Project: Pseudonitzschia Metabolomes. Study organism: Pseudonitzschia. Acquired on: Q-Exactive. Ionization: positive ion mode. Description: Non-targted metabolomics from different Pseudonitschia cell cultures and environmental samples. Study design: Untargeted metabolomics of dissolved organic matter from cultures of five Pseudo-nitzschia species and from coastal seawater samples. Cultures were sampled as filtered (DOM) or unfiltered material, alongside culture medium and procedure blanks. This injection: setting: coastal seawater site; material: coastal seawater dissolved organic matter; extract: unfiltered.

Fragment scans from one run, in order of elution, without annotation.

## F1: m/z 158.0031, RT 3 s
78.997, 9
97.008, 44
106.992, 40
125.003, 100

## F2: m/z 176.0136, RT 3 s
97.008, 28
106.992, 17
122.019, 100
125.003, 53
148.019, 9
158.003, 12
166.029, 13
176.014, 9

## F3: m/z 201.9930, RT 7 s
78.997, 10
97.008, 87
120.024, 33
130.008, 53
148.019, 100

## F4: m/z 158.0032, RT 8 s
78.997, 8
97.008, 44
106.992, 43
125.003, 100

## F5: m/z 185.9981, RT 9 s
78.997, 11
97.008, 100
106.992, 12
113.964, 5
125.003, 33
134.987, 18
152.998, 39
162.982, 6
180.993, 12

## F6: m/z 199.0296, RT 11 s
97.008, 19
106.992, 37
125.003, 100
158.003, 39
176.014, 27
188.973, 8

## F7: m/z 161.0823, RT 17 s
79.030, 12
80.050, 4
92.050, 10
93.045, 59
94.053, 5
95.061, 20
96.045, 25
105.070, 4
107.061, 6
108.056, 8
111.055, 10
119.061, 19
120.056, 97
121.064, 28
134.071, 17
161.083, 100

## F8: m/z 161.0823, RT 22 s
79.029, 12
92.050, 9
93.045, 63
94.040, 4
95.061, 19
96.045, 27
107.061, 6
108.056, 6
111.055, 11
119.061, 20
120.056, 95
121.064, 30
134.071, 18
136.051, 4
161.083, 100

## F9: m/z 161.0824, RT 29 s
79.029, 13
80.050, 4
92.050, 10
93.045, 62
94.040, 4
94.053, 4
95.061, 17
96.045, 28
105.045, 4
107.061, 7
108.056, 7
111.056, 10
119.061, 23
120.056, 93
121.064, 35
134.072, 20
136.051, 5
161.083, 100

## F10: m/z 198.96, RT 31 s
97.008, 20
106.992, 41
125.003, 100
158.003, 40
176.014, 25

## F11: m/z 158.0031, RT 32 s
78.997, 22
97.008, 48
106.992, 89
125.002, 100

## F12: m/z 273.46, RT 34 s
200.974, 5
214.971, 6
219.964, 6
228.969, 9
233.961, 23
242.966, 9
247.958, 100
254.945, 4
256.964, 91
258.958, 9
261.956, 48
265.969, 6
270.961, 83

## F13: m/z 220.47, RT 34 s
161.979, 6
170.984, 14
175.976, 7
179.990, 29
184.982, 70
189.974, 14
193.987, 8
194.966, 13
198.979, 83
203.972, 100
212.977, 14
215.981, 6

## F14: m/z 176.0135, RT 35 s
78.997, 6
97.008, 29
106.992, 51
125.002, 100
152.938, 5
158.003, 25
176.013, 8

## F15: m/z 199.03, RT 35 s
97.008, 19
106.992, 40
125.003, 100
158.003, 41
176.014, 27

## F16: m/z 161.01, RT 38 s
97.008, 20
120.024, 44
137.990, 100
138.034, 7

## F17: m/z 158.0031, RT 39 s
78.997, 10
97.008, 47
106.992, 45
125.002, 100

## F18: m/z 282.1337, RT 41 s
80.050, 2
94.065, 2
105.070, 2
107.086, 2
111.080, 2
131.086, 2
132.081, 2
149.096, 9
151.076, 9
160.076, 3
164.071, 1
172.061, 1
176.107, 2
178.086, 15
190.123, 1
191.107, 6
194.118, 11
206.081, 2
212.932, 11
218.118, 2
222.113, 3
224.092, 14
230.943, 2
236.128, 29
240.123, 6
240.927, 4
258.938, 2
264.123, 2
282.134, 100

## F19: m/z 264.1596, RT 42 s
178.971, 16
194.966, 5
196.097, 8
222.961, 98
235.993, 5
240.972, 25
247.958, 6
249.867, 4
256.964, 5
264.160, 100

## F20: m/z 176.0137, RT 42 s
78.997, 5
97.008, 27
106.992, 41
125.003, 100
148.019, 5
158.003, 21
176.013, 13

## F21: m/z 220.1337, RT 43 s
80.026, 3
120.058, 12
128.951, 7
137.923, 5
146.962, 6
155.934, 22
170.985, 8
173.944, 4
178.971, 3
179.990, 20
184.982, 43
189.974, 7
193.987, 9
194.965, 5
196.933, 36
198.979, 54
202.123, 3
203.972, 63
212.977, 11
214.943, 6
220.133, 100

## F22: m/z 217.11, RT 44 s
97.008, 19
113.964, 15
117.980, 14
125.003, 22
128.951, 24
134.853, 39
146.961, 14
147.023, 13
148.018, 15
151.939, 26
152.939, 51
159.023, 13
166.030, 16
168.975, 17
170.951, 28
171.024, 16
174.984, 12
176.013, 21
177.034, 13
179.958, 31
184.938, 40
184.969, 35
186.978, 14
188.975, 33
189.034, 27
193.890, 100
193.978, 50
196.961, 23
198.954, 56
198.985, 66
202.947, 35
203.016, 45
206.942, 24
206.985, 22
211.901, 13
214.972, 28

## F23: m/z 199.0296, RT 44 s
97.008, 19
106.992, 41
125.003, 100
158.003, 42
176.014, 27

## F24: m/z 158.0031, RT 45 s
78.997, 15
97.008, 43
106.992, 62
125.002, 100

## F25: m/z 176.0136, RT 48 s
78.997, 5
97.008, 27
106.992, 43
125.002, 100
158.003, 23
176.013, 13

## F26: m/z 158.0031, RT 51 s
78.997, 16
97.008, 46
106.992, 62
125.002, 100

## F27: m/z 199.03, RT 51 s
97.008, 20
106.992, 40
125.003, 100
158.003, 39
176.014, 26

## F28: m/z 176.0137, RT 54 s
78.997, 5
97.008, 27
106.992, 44
125.002, 100
158.003, 23
176.013, 12

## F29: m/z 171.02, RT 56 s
78.997, 10
97.008, 81
120.024, 47
130.008, 57
133.008, 5
147.023, 8
148.019, 100
171.023, 9

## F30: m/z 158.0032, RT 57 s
78.997, 15
97.008, 43
106.992, 63
125.002, 100

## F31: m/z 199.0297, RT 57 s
97.008, 19
106.992, 40
125.003, 100
158.003, 43
176.014, 28

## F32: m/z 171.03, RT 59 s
78.997, 10
97.008, 77
120.024, 45
130.008, 57
148.019, 100

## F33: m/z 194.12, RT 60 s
86.097, 4
135.044, 30
153.016, 29
154.995, 4
166.029, 4
171.027, 100
173.006, 29
176.032, 7
194.118, 68

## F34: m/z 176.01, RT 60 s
78.997, 5
97.008, 28
106.992, 43
125.002, 100
148.018, 4
158.003, 23
171.026, 5
176.013, 13

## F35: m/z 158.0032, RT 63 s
78.997, 15
97.008, 45
106.992, 62
125.002, 100

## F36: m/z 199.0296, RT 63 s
97.008, 19
106.992, 42
125.003, 100
158.003, 44
176.014, 28

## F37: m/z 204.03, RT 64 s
153.016, 4
171.027, 15
173.006, 5
181.011, 100
182.990, 20

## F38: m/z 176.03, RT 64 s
78.997, 5
97.008, 28
106.992, 43
125.003, 100
148.019, 4
158.003, 24
171.026, 5

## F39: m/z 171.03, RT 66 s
78.997, 10
97.008, 78
120.024, 44
130.008, 56
148.019, 100

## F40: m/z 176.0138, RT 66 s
78.997, 5
97.008, 27
106.992, 43
125.002, 100
148.018, 4
158.003, 23
176.013, 13
